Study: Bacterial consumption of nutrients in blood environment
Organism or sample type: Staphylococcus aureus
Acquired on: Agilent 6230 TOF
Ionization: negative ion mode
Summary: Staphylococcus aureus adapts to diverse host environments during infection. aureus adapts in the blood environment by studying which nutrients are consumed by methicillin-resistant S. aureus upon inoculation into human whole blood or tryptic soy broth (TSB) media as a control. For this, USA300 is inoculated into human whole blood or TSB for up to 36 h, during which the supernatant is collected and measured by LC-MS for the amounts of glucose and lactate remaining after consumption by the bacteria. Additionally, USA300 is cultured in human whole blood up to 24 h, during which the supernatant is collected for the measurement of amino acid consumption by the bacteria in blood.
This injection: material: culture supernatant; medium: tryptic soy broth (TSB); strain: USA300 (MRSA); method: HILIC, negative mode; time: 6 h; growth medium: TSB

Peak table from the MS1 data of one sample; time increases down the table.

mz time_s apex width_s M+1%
577.029 666 5.7e3 98 -
940.350 666 5.5e3 6 -
249.962 667 2.8e4 95 -
160.841 667 1.1e4 57 -
335.061 668 2.0e4 68 -
550.261 668 1.4e4 6 29
629.261 668 1.3e4 6 -
209.972 668 7.4e3 82 -
651.243 668 6.8e3 6 -
98.957 669 9.8e3 49 -
228.902 669 6.2e3 27 -
522.159 669 5.5e3 7 -
667.340 670 1.2e4 5 -
1021.621 670 7.1e3 16 -
547.119 670 6.2e3 5 -
164.946 671 2.8e4 62 -
357.041 671 1.6e4 66 -
162.838 671 1.0e4 57 -
119.946 672 2.2e4 37 -
130.956 672 2.0e4 72 -
296.052 672 1.6e4 33 -
266.144 672 1.6e4 6 -
121.943 672 9.1e3 36 -
232.934 672 8.7e3 28 -
291.165 672 6.4e3 4 -
466.268 673 1.2e4 4 -
298.050 673 7.0e3 75 -
351.087 674 7.4e3 6 -
744.337 674 6.8e3 6 -
257.124 675 1.9e4 9 -
463.196 676 9.3e3 6 -
245.124 676 8.7e3 5 -
290.109 678 2.2e4 5 -
337.107 678 1.9e4 4 -
352.092 678 1.4e4 6 -
228.116 678 1.3e4 4 -
293.101 679 3.2e4 8 -
301.129 679 1.9e4 8 26
316.114 679 1.8e4 9 -
353.101 679 1.6e4 6 -
